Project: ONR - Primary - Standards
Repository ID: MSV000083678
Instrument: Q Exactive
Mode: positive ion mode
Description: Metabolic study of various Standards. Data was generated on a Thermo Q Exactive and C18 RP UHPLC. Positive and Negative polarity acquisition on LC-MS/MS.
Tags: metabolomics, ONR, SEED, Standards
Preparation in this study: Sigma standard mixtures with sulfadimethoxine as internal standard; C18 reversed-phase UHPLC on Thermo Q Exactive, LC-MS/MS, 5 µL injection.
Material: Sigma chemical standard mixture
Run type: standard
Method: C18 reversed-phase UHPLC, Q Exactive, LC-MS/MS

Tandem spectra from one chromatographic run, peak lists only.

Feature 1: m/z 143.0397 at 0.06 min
peak 78.9972 6; peak 84.9599 49; peak 97.0077 25; peak 102.0131 9; peak 102.9703 9; peak 120.0237 100

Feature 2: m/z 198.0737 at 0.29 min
peak 56.9652 4; peak 74.0968 20; peak 115.9639 10; peak 116.9620 19; peak 116.9968 18; peak 132.9697 9; peak 132.9903 6; peak 134.9723 22; peak 135.0081 7; peak 150.9797 9; peak 152.0688 9; peak 153.0161 7; peak 174.9854 100; peak 175.9749 8; peak 182.1694 4; peak 198.0738 60

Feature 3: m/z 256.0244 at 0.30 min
peak 81.9163 4; peak 98.9867 23; peak 116.9972 10; peak 135.0075 5; peak 140.0681 4; peak 143.0128 6; peak 175.8431 5; peak 181.7875 4; peak 214.9959 7; peak 233.0082 100; peak 234.0070 9; peak 251.0183 23; peak 256.0258 7

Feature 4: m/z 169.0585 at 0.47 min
peak 55.9350 2; peak 70.9582 2; peak 88.9686 3; peak 128.9509 46; peak 146.9612 14; peak 146.9819 1; peak 169.0586 100

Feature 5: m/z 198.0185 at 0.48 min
peak 83.0476 5; peak 106.9923 6; peak 113.0017 5; peak 113.9635 25; peak 115.9644 37; peak 116.9620 21; peak 131.0128 25; peak 131.9744 6; peak 134.9721 22; peak 148.0463 6; peak 149.0238 25; peak 174.9849 100; peak 175.0026 50; peak 193.0136 21; peak 193.0990 6

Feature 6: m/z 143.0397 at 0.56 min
peak 78.9972 6; peak 84.9598 36; peak 97.0077 23; peak 98.0602 4; peak 102.0132 9; peak 102.9703 6; peak 120.0237 100

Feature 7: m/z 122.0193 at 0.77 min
peak 56.9653 1; peak 60.9869 1; peak 62.9295 1; peak 70.0130 1; peak 78.9972 6; peak 79.0182 5; peak 84.9599 17; peak 85.1019 1; peak 88.0233 2; peak 89.9904 1; peak 92.0495 1; peak 97.0077 23; peak 99.0033 4; peak 100.0245 5; peak 102.9704 3; peak 118.0352 1; peak 122.0193 100

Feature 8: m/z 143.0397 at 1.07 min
peak 78.9972 7; peak 84.9599 43; peak 97.0077 23; peak 102.0131 8; peak 102.9703 6; peak 120.0237 100

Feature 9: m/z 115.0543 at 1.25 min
peak 56.9426 3; peak 56.9653 49; peak 57.9354 3; peak 71.0294 2; peak 72.9374 52; peak 73.9379 22; peak 74.9379 26; peak 79.0542 2; peak 90.9478 20; peak 91.9483 7; peak 92.9481 11; peak 115.0543 100

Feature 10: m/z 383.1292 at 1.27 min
peak 221.0137 12; peak 223.0294 100; peak 224.0319 4; peak 239.0243 6; peak 241.0395 13

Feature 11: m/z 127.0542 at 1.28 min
peak 53.9396 6; peak 56.9653 4; peak 67.9352 3; peak 70.0558 3; peak 70.9701 3; peak 84.9599 60; peak 85.9634 17; peak 86.9559 4; peak 100.0244 16; peak 102.9706 5; peak 103.0541 20; peak 105.0035 7; peak 110.0088 4; peak 118.0352 4; peak 127.0545 100

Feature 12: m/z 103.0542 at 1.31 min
peak 56.9653 17; peak 58.0657 4; peak 71.9522 20; peak 78.9972 4; peak 84.9598 100; peak 97.0077 17; peak 103.0544 11

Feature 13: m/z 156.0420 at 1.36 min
peak 56.9653 14; peak 72.9374 89; peak 73.9379 12; peak 74.0967 9; peak 74.9377 11; peak 90.9478 32; peak 97.9915 6; peak 108.9584 3; peak 113.9638 100; peak 114.9650 18; peak 115.9640 38; peak 130.0628 3; peak 131.9743 42; peak 132.9758 7; peak 133.9747 11; peak 156.0421 51

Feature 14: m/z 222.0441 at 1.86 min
peak 56.9652 24; peak 58.0656 15; peak 68.0089 8; peak 84.9600 15; peak 119.0499 16; peak 135.0438 17; peak 143.0012 12; peak 178.1224 23; peak 181.0173 39; peak 199.0272 100; peak 203.0496 23; peak 217.0389 66

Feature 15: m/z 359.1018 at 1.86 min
peak 199.0277 32; peak 217.0386 100; peak 218.0416 4; peak 235.0491 31; peak 240.0549 3; peak 359.1018 22

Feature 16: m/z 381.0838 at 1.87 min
peak 140.8499 5; peak 183.0637 7; peak 221.0092 41; peak 239.0204 100; peak 240.0265 4; peak 316.9622 6; peak 381.0826 50

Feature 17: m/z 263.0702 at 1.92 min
peak 56.9653 15; peak 68.9529 3; peak 84.9596 4; peak 171.0326 3; peak 173.0498 5; peak 181.0165 12; peak 199.0277 100; peak 200.0312 4; peak 217.0387 69

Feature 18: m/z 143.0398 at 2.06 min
peak 78.9972 6; peak 84.9599 26; peak 97.0077 23; peak 102.0131 9; peak 102.9704 5; peak 120.0237 100

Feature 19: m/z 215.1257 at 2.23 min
peak 74.0970 5; peak 84.9599 7; peak 114.0667 4; peak 133.9268 5; peak 151.9379 18; peak 157.0259 10; peak 215.1256 100

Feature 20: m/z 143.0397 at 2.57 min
peak 60.9582 3; peak 78.9972 5; peak 79.0181 5; peak 84.9599 20; peak 97.0077 23; peak 102.0132 9; peak 102.9703 4; peak 120.0237 100

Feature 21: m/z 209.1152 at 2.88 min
peak 84.9599 100; peak 102.9705 14; peak 111.0544 3; peak 125.9866 6; peak 143.9967 19; peak 149.0601 6; peak 150.0638 4; peak 163.9088 3; peak 186.9651 6; peak 209.1152 59

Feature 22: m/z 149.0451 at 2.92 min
peak 71.0641 3; peak 73.0472 13; peak 75.0264 12; peak 89.9400 5; peak 91.0575 40; peak 93.0369 25; peak 97.0075 4; peak 107.9506 16; peak 121.0285 8; peak 122.0194 6; peak 125.9613 17; peak 130.0288 6; peak 130.9664 7; peak 149.0449 100

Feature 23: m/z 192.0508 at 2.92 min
peak 150.0448 7; peak 151.0247 26; peak 151.0424 9; peak 152.0236 4; peak 167.0555 4; peak 168.0558 24; peak 169.0353 100; peak 169.0528 25; peak 170.0347 14; peak 171.0309 9

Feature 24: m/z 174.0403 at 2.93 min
peak 92.9007 6; peak 122.0193 39; peak 132.0035 13; peak 132.0811 16; peak 148.9771 9; peak 150.0144 56; peak 150.9734 11; peak 151.0251 10; peak 151.9379 9; peak 168.9843 15; peak 169.0347 100; peak 170.0355 7

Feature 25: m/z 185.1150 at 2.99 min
peak 84.9599 100; peak 102.9703 11; peak 120.9649 3; peak 125.9863 7; peak 143.9967 12; peak 162.0071 16; peak 185.1153 50

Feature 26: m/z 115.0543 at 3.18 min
peak 56.9653 27; peak 70.0654 1; peak 71.0294 4; peak 72.9374 14; peak 73.9379 5; peak 74.0970 1; peak 74.9380 6; peak 88.0758 1; peak 90.9477 6; peak 91.9487 1; peak 92.9482 4; peak 97.9917 1; peak 108.9576 1; peak 115.0543 100

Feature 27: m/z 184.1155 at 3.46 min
peak 60.9581 63; peak 61.0108 15; peak 62.9901 4; peak 75.0263 6; peak 77.0057 8; peak 79.0211 18; peak 81.0701 20; peak 84.9599 100; peak 85.9260 4; peak 93.0364 9; peak 95.0158 47; peak 97.9915 4; peak 101.9500 5; peak 101.9842 24; peak 102.9702 18; peak 119.9951 6; peak 120.9649 6; peak 120.9813 5; peak 125.9865 5; peak 137.8940 5; peak 143.9969 24; peak 161.0993 36; peak 162.0079 8; peak 184.1129 6

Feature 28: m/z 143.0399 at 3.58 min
peak 60.9582 6; peak 70.0130 4; peak 78.9973 7; peak 79.0182 17; peak 84.9600 11; peak 88.0234 7; peak 97.0078 25; peak 102.0130 7; peak 120.0238 100

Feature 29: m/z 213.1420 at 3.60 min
peak 84.9598 1; peak 88.0758 1; peak 113.0169 2; peak 129.0479 25; peak 131.0274 8; peak 131.9299 7; peak 140.9995 1; peak 145.0430 34; peak 147.0222 2; peak 149.9405 11; peak 173.0008 1; peak 179.1003 5; peak 195.1314 21; peak 197.1107 9; peak 213.1420 100

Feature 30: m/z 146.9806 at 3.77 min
peak 64.9276 24; peak 64.9552 3; peak 97.0076 12; peak 102.9898 7; peak 104.9080 4; peak 105.9538 4; peak 105.9632 5; peak 120.0228 4; peak 122.0194 20; peak 123.0230 7; peak 123.9646 100; peak 124.0150 75; peak 130.0294 3; peak 142.0251 3; peak 146.9811 5
